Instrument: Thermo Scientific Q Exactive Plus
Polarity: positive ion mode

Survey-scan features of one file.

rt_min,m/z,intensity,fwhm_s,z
14.49,334.296,1.3e6,3,-
14.49,751.518,7.3e5,3,1
14.50,613.300,1.5e6,4,1
14.50,394.317,1.4e6,3,1
14.50,707.492,1.2e6,4,1
14.50,452.358,7.3e5,5,1
14.50,439.358,6.5e5,3,1
14.50,656.495,6.2e5,4,1
14.50,484.473,5.5e5,10,1
14.51,540.411,8.6e5,11,-
14.54,663.466,1.9e6,4,1
14.54,514.337,1.3e6,3,1
14.54,612.468,1.2e6,3,1
14.54,470.351,9.3e5,4,2
14.54,519.293,8.3e5,3,-
14.54,494.354,6.5e5,10,2
14.54,744.547,6.2e5,3,1
14.55,348.288,1.8e6,3,-
14.55,482.861,1.3e6,10,2
14.55,846.578,1.1e6,4,1
14.55,448.338,9.6e5,4,2
14.55,496.384,9.3e5,10,-
14.55,964.714,8.5e5,6,1
14.55,674.487,6.7e5,8,2
14.55,723.541,5.7e5,19,1
14.57,700.521,1.2e6,3,1
14.57,628.463,8.0e5,4,1
14.57,652.475,6.6e5,9,2
14.58,619.439,2.5e6,4,1
14.58,568.442,2.2e6,3,1
14.58,493.852,1.3e6,9,-
14.59,531.274,2.4e6,3,1
14.59,656.495,1.8e6,4,1
14.59,576.332,1.2e6,3,1
14.61,575.413,3.2e6,3,1
14.61,584.437,9.4e5,3,1
14.61,790.589,6.9e5,5,1
14.61,553.431,6.3e5,3,-
14.62,490.366,2.3e6,8,2
14.63,612.468,3.4e6,3,1
14.63,746.563,1.5e6,5,1
14.65,540.410,1.8e6,3,1
14.65,509.405,1.2e6,4,1
14.65,554.463,7.5e5,4,1
14.65,527.886,6.9e5,9,1
14.65,428.316,6.5e5,5,-
14.65,492.844,5.4e5,9,2
14.66,702.536,2.9e6,4,1
14.66,256.264,1.3e6,3,-
14.66,608.448,9.0e5,9,2
14.66,455.346,6.1e5,6,-
14.67,658.510,3.9e6,5,1
14.67,465.379,2.6e6,3,1
14.67,510.437,1.4e6,3,1
14.67,586.434,1.1e6,9,2
14.68,496.384,1.9e6,3,1
14.68,527.385,1.2e6,9,1
14.68,934.668,1.0e6,8,1
14.68,521.385,6.9e5,4,2
14.70,421.353,2.3e6,4,1
14.70,476.351,1.8e6,8,2
14.70,466.411,1.0e6,4,1
14.70,467.838,6.3e5,7,2
14.70,529.372,6.1e5,3,-
14.70,619.440,5.8e5,4,-
14.70,564.923,5.8e5,9,2
14.71,499.372,1.0e6,4,2
14.71,478.829,5.4e5,7,2
14.72,584.437,6.3e5,4,-
14.74,452.359,1.4e6,3,1
14.74,485.345,1.0e6,4,1
14.74,564.421,8.6e5,9,-
14.74,475.343,7.5e5,5,2
14.75,377.327,2.3e6,4,1
14.75,399.309,2.2e6,4,1
14.75,477.358,1.6e6,4,2
14.75,540.411,1.2e6,3,1
14.76,455.346,1.1e6,3,2
14.78,436.364,4.5e6,4,1
14.78,441.319,1.0e6,4,1
14.79,496.385,1.5e6,4,1
14.79,609.272,7.0e5,3,1
14.79,464.359,5.5e5,2,1
14.80,282.280,1.2e6,3,1
14.82,452.359,1.2e6,3,1
14.82,392.338,1.0e6,3,1
14.83,667.313,1.5e6,3,1
14.83,804.605,8.6e5,4,1
14.86,760.579,1.7e6,3,1
14.86,256.264,5.8e5,3,1
14.88,333.300,2.5e6,4,1
14.88,144.982,2.0e6,5,-
14.88,350.327,1.7e6,4,1
14.88,355.282,9.0e5,4,1
14.88,114.091,8.5e5,20,-
14.89,316.285,3.5e6,3,1
14.90,716.552,2.8e6,4,1
14.92,522.873,7.6e5,8,2
14.93,672.526,4.4e6,4,1
14.93,270.280,6.7e5,3,-
